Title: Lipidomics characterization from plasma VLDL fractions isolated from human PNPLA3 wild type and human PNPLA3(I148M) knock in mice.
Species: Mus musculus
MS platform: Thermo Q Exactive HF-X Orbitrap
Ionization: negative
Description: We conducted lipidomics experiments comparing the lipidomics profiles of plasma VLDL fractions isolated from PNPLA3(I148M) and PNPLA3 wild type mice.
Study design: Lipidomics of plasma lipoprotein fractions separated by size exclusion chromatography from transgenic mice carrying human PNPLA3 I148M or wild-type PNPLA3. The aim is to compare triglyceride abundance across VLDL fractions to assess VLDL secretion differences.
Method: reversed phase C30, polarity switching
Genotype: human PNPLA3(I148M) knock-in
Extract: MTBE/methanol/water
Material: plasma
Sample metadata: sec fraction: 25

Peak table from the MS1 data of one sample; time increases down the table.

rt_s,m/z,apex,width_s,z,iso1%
797,202.918,6.4e4,9,-,-
798,400.109,7.3e4,12,-,-
799,811.571,1.6e5,10,1,38
799,262.990,8.3e4,33,-,-
799,428.102,6.8e4,6,-,-
799,342.054,6.4e4,17,-,-
800,772.530,1.8e5,10,1,58
800,212.965,6.9e4,9,-,-
803,817.581,1.1e5,13,-,-
803,245.989,8.8e4,25,-,-
804,230.097,6.4e4,10,-,-
805,249.964,1.6e5,11,-,-
805,278.111,7.7e4,30,-,-
805,362.942,6.5e4,20,-,-
806,331.113,8.7e4,12,-,-
807,280.090,1.2e5,66,-,-
807,259.936,6.6e4,12,-,-
808,708.547,1.8e5,6,-,-
808,777.542,8.4e4,5,-,-
808,384.084,7.5e4,7,-,-
809,248.937,1.7e5,7,-,-
809,312.911,1.6e5,44,-,-
809,250.161,9.9e4,13,-,-
809,248.826,9.3e4,10,-,-
809,303.914,7.2e4,10,-,-
810,358.900,2.5e5,7,-,-
810,562.875,1.6e5,8,-,-
810,350.868,1.5e5,14,-,-
810,642.808,9.6e4,23,-,-
811,248.933,8.8e4,6,-,-
811,634.882,6.8e4,21,-,-
812,452.924,1.5e5,12,-,-
812,346.997,9.4e4,21,-,-
812,249.964,1.4e5,7,-,-
812,249.118,9.7e4,61,-,-
814,514.894,1.1e5,27,-,-
814,690.956,6.9e4,12,-,-
815,446.907,1.1e5,30,-,-
815,527.467,7.4e4,14,-,-
816,249.002,2.9e5,28,-,-
816,879.596,8.4e4,5,-,-
816,329.159,7.0e4,8,-,-
817,249.964,1.1e5,6,-,-
817,249.214,8.7e4,19,-,-
817,353.955,6.7e4,9,-,-
818,786.567,9.2e4,6,-,-
819,303.914,1.2e5,12,-,-
819,719.588,9.7e4,38,-,-
821,311.169,8.3e4,105,-,-
822,357.153,7.4e4,9,-,-
822,702.510,7.4e4,14,-,-
822,384.949,6.8e4,13,-,-
822,202.918,6.7e4,24,-,-
822,249.964,1.3e5,6,-,-
822,248.730,1.2e5,21,-,-
823,854.593,2.1e5,12,-,-
824,212.911,2.5e5,11,-,-
824,664.573,1.4e5,20,-,-
824,247.795,9.3e4,60,-,-
824,285.909,8.7e4,19,-,-
824,756.946,8.7e4,41,-,-
824,304.915,7.7e4,43,-,-
824,247.984,7.0e4,10,-,-
825,757.648,1.8e5,13,1,55
825,325.185,8.8e4,10,-,-
825,403.093,8.1e4,33,-,-
825,259.936,7.6e4,13,-,-
826,296.982,2.3e5,47,-,-
826,582.511,9.5e4,4,-,-
827,239.903,6.5e4,4,-,-
829,248.949,2.6e5,34,-,-
829,378.919,1.8e5,33,-,-
829,346.997,9.4e4,23,-,-
829,353.955,7.5e4,10,-,-
829,904.610,1.7e5,11,1,55
830,735.583,9.6e4,51,-,-
830,825.635,7.6e4,7,-,-
830,231.048,7.3e4,5,-,-
832,663.570,2.8e5,17,-,-
832,249.964,1.3e5,12,-,-
832,358.086,7.0e4,47,-,-
833,357.065,1.5e5,12,-,-
833,619.871,6.7e4,9,-,-
834,248.945,2.8e5,22,-,-
834,224.978,1.2e5,28,-,-
834,1014.568,1.2e5,10,-,-
835,789.587,1.1e5,10,-,-
835,616.870,9.5e4,12,-,-
835,471.146,6.9e4,19,-,-
836,337.906,2.3e5,80,-,-
836,294.954,8.2e4,52,-,-
836,219.649,7.8e4,6,-,-
837,846.550,1.1e5,7,-,-
837,329.158,9.0e4,32,-,-
837,794.953,7.5e4,15,-,-
837,654.826,1.6e5,61,-,-
837,495.479,6.6e4,8,-,-
838,788.583,2.1e5,10,-,-
838,698.515,1.2e5,9,-,-
838,838.949,1.1e5,77,-,-
